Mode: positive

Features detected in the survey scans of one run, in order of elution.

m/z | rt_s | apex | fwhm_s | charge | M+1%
429.002 | 197 | 7.6e1 | 5 | - | -
747.108 | 197 | 7.3e1 | 2 | - | -
751.153 | 198 | 6.5e1 | 3 | 1 | 55
963.197 | 199 | 1.2e2 | 2 | - | -
472.076 | 199 | 1.1e2 | 4 | - | -
862.220 | 199 | 8.4e1 | 3 | - | -
252.966 | 199 | 8.1e1 | 4 | - | -
712.092 | 199 | 7.8e1 | 3 | 1 | 32
379.986 | 199 | 7.8e1 | 3 | - | -
965.190 | 199 | 6.8e1 | 2 | - | -
589.043 | 199 | 6.2e1 | 3 | - | -
798.125 | 199 | 5.8e1 | 2 | - | -
145.050 | 199 | 3.6e1 | 4 | - | -
218.121 | 199 | 1.1e2 | 3 | - | -
1000.100 | 199 | 1.0e2 | 3 | - | -
377.985 | 199 | 7.8e1 | 5 | - | -
494.120 | 199 | 5.6e1 | 2 | - | -
532.071 | 199 | 4.2e1 | 3 | - | -
383.130 | 199 | 4.0e1 | 2 | - | -
149.025 | 199 | 3.7e1 | 7 | - | -
310.023 | 200 | 1.3e2 | 3 | - | -
138.128 | 200 | 5.1e1 | 3 | - | -
547.029 | 200 | 3.8e1 | 4 | - | -
705.938 | 200 | 3.6e1 | 4 | - | -
309.035 | 200 | 3.5e1 | 4 | - | -
717.033 | 200 | 3.3e1 | 3 | - | -
367.094 | 200 | 3.1e1 | 3 | - | -
502.987 | 200 | 1.0e2 | 4 | - | -
422.021 | 200 | 8.0e1 | 3 | - | -
352.083 | 200 | 4.7e1 | 5 | - | -
351.099 | 200 | 4.4e1 | 4 | - | -
128.949 | 200 | 3.4e1 | 2 | - | -
209.057 | 200 | 2.9e1 | 4 | - | -
508.980 | 201 | 1.1e2 | 5 | - | -
425.031 | 201 | 6.7e1 | 4 | - | -
667.036 | 201 | 3.7e1 | 4 | - | -
510.983 | 201 | 3.4e1 | 5 | - | -
281.052 | 203 | 3.2e1 | 11 | - | -
125.966 | 204 | 6.0e1 | 52 | - | -
382.845 | 204 | 3.6e1 | 8 | - | -
250.087 | 206 | 8.5e1 | 4 | - | -
297.084 | 206 | 4.6e1 | 23 | - | -
100.961 | 206 | 3.1e1 | 4 | - | -
149.932 | 206 | 6.2e1 | 11 | - | -
185.985 | 206 | 2.9e1 | 6 | - | -
381.844 | 208 | 3.3e1 | 5 | - | -
142.990 | 208 | 4.7e1 | 13 | - | -
457.107 | 208 | 3.5e1 | 2 | - | -
382.842 | 210 | 3.8e1 | 12 | - | -
128.952 | 211 | 6.5e1 | 58 | - | -
142.991 | 212 | 5.2e1 | 4 | - | -
178.989 | 212 | 4.9e1 | 5 | - | -
380.839 | 212 | 3.5e1 | 8 | - | -
297.079 | 213 | 4.1e1 | 6 | - | -
100.960 | 213 | 4.0e1 | 5 | - | -
145.955 | 213 | 1.2e2 | 31 | 1 | 11
130.160 | 214 | 7.0e1 | 4 | - | -
116.968 | 214 | 3.2e1 | 6 | - | -
147.935 | 215 | 6.8e1 | 37 | - | -
126.966 | 215 | 3.5e1 | 14 | - | -
182.962 | 216 | 6.0e1 | 10 | - | -
137.965 | 216 | 6.5e1 | 39 | - | -
133.976 | 217 | 5.3e1 | 31 | - | -
139.988 | 218 | 8.7e1 | 30 | - | -
186.981 | 218 | 8.2e1 | 4 | - | -
383.839 | 218 | 3.6e1 | 8 | - | -
116.962 | 218 | 3.4e1 | 6 | - | -
135.970 | 218 | 2.9e1 | 53 | - | -
149.934 | 218 | 6.2e1 | 16 | - | -
140.953 | 219 | 9.6e1 | 22 | - | -
142.990 | 219 | 5.6e1 | 14 | - | -
147.938 | 219 | 7.6e1 | 10 | - | -
141.987 | 219 | 3.7e1 | 6 | - | -
186.971 | 220 | 1.2e2 | 5 | - | -
108.963 | 220 | 2.9e1 | 27 | - | -
651.086 | 221 | 1.3e2 | 3 | - | -
422.138 | 221 | 9.3e1 | 3 | - | -
794.137 | 221 | 6.2e1 | 3 | - | -
648.082 | 221 | 5.9e1 | 4 | - | -
769.181 | 221 | 5.8e1 | 3 | - | -
530.057 | 221 | 1.1e2 | 3 | - | -
197.049 | 221 | 6.7e1 | 3 | - | -
653.082 | 221 | 5.2e1 | 3 | - | -
652.098 | 221 | 3.7e1 | 3 | - | -
197.052 | 222 | 5.3e1 | 5 | - | -
493.992 | 223 | 1.3e2 | 3 | - | -
194.066 | 223 | 4.5e1 | 3 | - | -
412.040 | 224 | 1.0e2 | 3 | - | -
507.991 | 224 | 7.3e1 | 4 | - | -
356.119 | 224 | 3.8e1 | 2 | - | -
176.056 | 224 | 3.3e1 | 3 | - | -
210.061 | 224 | 2.9e1 | 3 | - | -
479.993 | 224 | 1.2e2 | 4 | - | -
481.989 | 224 | 5.9e1 | 4 | 1 | 25
178.992 | 224 | 5.0e1 | 17 | - | -
521.204 | 224 | 3.9e1 | 3 | - | -
297.086 | 224 | 3.8e1 | 5 | - | -
350.117 | 224 | 3.6e1 | 2 | - | -
382.841 | 224 | 3.4e1 | 6 | - | -
140.992 | 226 | 1.1e2 | 13 | - | -
